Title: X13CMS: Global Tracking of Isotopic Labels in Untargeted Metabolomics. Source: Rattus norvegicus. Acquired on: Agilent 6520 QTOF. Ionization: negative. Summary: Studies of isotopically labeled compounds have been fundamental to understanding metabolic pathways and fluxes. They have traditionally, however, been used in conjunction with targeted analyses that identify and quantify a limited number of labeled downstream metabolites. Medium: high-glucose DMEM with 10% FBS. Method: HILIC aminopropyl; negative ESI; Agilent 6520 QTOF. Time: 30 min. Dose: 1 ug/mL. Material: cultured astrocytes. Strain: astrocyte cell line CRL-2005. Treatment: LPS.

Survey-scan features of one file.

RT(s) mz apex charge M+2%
183 466.287 4.7e3 - -
183 670.304 3.3e3 1 -
183 477.218 2.8e3 - -
183 730.344 2.7e3 1 -
185 493.230 6.5e3 1 -
185 507.243 3.9e3 1 -
185 335.200 2.6e3 - -
185 505.243 2.5e3 - -
186 465.284 1.4e4 - -
186 537.249 5.4e3 1 -
186 433.211 2.8e3 - -
186 243.026 2.5e3 - -
186 553.262 9.2e3 - -
187 479.230 5.6e3 - -
188 571.266 5.0e3 1 -
188 409.166 3.8e3 - -
189 533.240 4.2e3 - -
189 511.241 3.4e3 - -
190 539.251 1.2e4 - -
190 113.019 7.7e3 - -
191 287.091 6.6e3 1 -
192 429.077 2.7e3 - -
195 251.129 1.5e4 1 -
195 321.203 3.9e3 - -
195 409.173 3.0e3 - -
196 351.209 4.5e3 - -
197 519.233 3.7e3 - -
197 526.263 2.9e3 - -
198 557.315 3.5e3 - -
198 395.241 2.7e3 - -
199 557.251 5.3e3 - -
199 267.071 3.5e3 - -
199 390.134 3.4e3 - -
199 225.074 2.7e3 - -
200 195.080 6.8e3 - -
200 233.047 4.7e3 - -
200 523.233 4.5e3 - -
200 288.102 3.7e3 - -
200 267.069 3.3e3 - -
200 552.298 2.9e3 - -
201 87.007 5.5e3 - -
201 525.242 1.2e4 - -
201 152.061 5.8e3 - -
201 351.214 5.0e3 - -
201 395.150 4.7e3 - -
202 467.298 6.6e3 1 31
202 255.085 3.8e3 - -
202 180.062 3.5e3 - -
204 103.020 2.9e3 - -
205 174.041 2.7e3 - -
205 600.283 2.6e3 - -
205 339.315 2.6e3 - -
206 337.190 8.0e3 - -
206 145.031 3.3e3 - -
207 74.025 5.6e3 - -
207 154.065 5.4e3 - -
207 305.097 3.6e3 - -
207 251.044 3.2e3 - -
209 118.042 1.0e4 - -
209 138.039 9.5e3 - -
209 202.072 2.6e3 - -
210 552.289 3.0e3 - -
211 337.305 2.6e3 - -
212 273.089 1.0e4 - -
212 120.030 4.6e3 - -
212 437.253 3.3e3 - -
212 441.249 2.7e3 - -
213 375.129 4.9e3 - -
214 528.272 4.9e3 - -
214 98.951 2.9e3 - -
214 543.237 2.5e3 - -
214 541.272 2.5e3 - -
215 327.181 6.2e3 - -
215 275.165 3.6e3 - -
216 249.045 8.2e3 - -
216 511.230 5.6e3 1 -
216 552.283 3.3e3 - -
217 244.985 4.0e3 - -
217 506.283 3.1e3 - -
218 418.309 3.8e3 - -
219 195.083 8.7e3 1 -
219 323.169 7.7e3 - -
219 276.067 5.4e3 - -
219 194.057 2.8e3 - -
220 99.006 4.4e3 - -
222 418.314 4.0e3 - -
224 56.996 5.3e3 - -
224 251.114 3.2e3 - -
224 307.186 3.0e3 - -
225 312.293 3.1e3 - -
226 552.279 3.0e3 - -
226 417.207 2.8e3 - -
227 100.985 6.1e3 - -
227 420.143 2.7e3 - -
227 264.099 2.6e3 - -
229 333.275 4.0e3 - -
230 194.988 6.4e3 - -
230 351.102 3.7e3 - -
230 122.967 3.1e3 - -
231 233.045 5.9e3 - -
231 231.032 3.4e3 - -
231 324.084 2.6e3 - -
232 288.105 5.6e3 - -
232 283.132 4.3e3 - -
233 215.036 1.5e4 1 13
233 227.078 3.8e3 - -
234 247.055 4.5e3 - -
234 187.059 3.3e3 - -
234 176.986 2.6e3 - -
235 209.067 9.8e3 - -
235 113.018 7.4e3 - -
235 221.065 2.7e3 - -
235 348.128 2.6e3 - -
236 309.159 8.9e3 - -
237 177.039 4.0e3 - -
238 598.273 3.1e3 - -
240 134.046 2.9e3 - -
241 135.064 9.6e3 - -
241 433.312 3.0e3 - -
242 297.273 6.5e3 - -
242 331.260 5.7e3 - -
242 310.279 4.3e3 - -
242 87.044 3.8e3 - -
244 556.287 2.6e3 - -
245 569.249 3.8e3 - -
245 509.210 2.6e3 - -
246 528.292 3.2e3 - -
246 326.102 2.7e3 - -
246 213.019 2.6e3 - -
246 555.238 5.2e3 - -
246 299.254 4.0e3 - -
246 509.215 2.9e3 - -
247 157.003 4.1e3 - -
248 233.078 4.0e3 - -
248 325.071 3.6e3 - -
248 342.244 3.4e3 - -
248 497.333 3.4e3 - -
250 299.142 3.2e3 - -
251 265.046 6.1e3 - -
251 298.071 4.9e3 - -
251 183.074 4.5e3 - -
251 232.993 3.8e3 - -
251 477.334 3.4e3 - -
251 217.021 3.3e3 - -
251 258.106 2.7e3 - -
252 483.356 7.7e3 - -
253 281.034 4.9e3 - -
253 264.098 3.4e3 - -
254 328.231 1.2e4 - -
254 230.995 1.2e4 - -
254 181.016 5.9e3 - -
255 279.037 1.1e4 - -
255 295.260 9.6e3 - -
255 308.264 4.3e3 - -
256 509.344 7.2e3 - -
256 367.242 4.9e3 - -
256 469.337 3.6e3 - -
257 495.329 6.5e3 - -
257 295.135 4.1e3 - -
258 527.326 9.7e3 - -
258 163.059 8.6e3 - -
258 251.096 5.5e3 - -
259 303.084 1.4e4 - -
259 306.055 1.3e4 - -
259 449.342 9.9e3 - -
259 248.987 6.2e3 - -
261 365.261 7.6e3 - -
261 244.064 5.5e3 - -
261 528.312 4.2e3 - -
261 447.326 3.9e3 - -
261 510.346 2.9e3 - -
262 225.093 9.3e3 - -
262 283.112 7.9e3 - -
262 463.323 6.7e3 - -
262 282.108 4.3e3 - -
262 450.338 3.2e3 - -
263 381.244 5.3e3 - -
263 293.244 3.1e3 - -
264 163.004 4.3e3 - -
264 566.515 3.6e3 - -
266 265.043 5.7e3 - -
266 166.078 4.9e3 - -
267 264.098 3.1e3 - -
268 403.301 1.1e4 1 -
268 565.513 8.0e3 - -
270 431.073 1.2e4 1 -
271 223.079 7.0e3 - -
271 201.042 3.6e3 - -
271 309.158 2.7e3 - -
272 107.049 8.5e3 - -
274 886.541 3.9e3 - -
274 363.240 2.7e3 - -
275 74.024 3.3e3 - -
276 158.117 2.6e3 - -
277 282.105 3.5e3 - -
277 233.062 5.6e3 - -
277 157.120 3.5e3 - -
278 884.528 4.6e3 - -
278 176.983 2.8e3 - -
279 203.001 1.2e4 - -
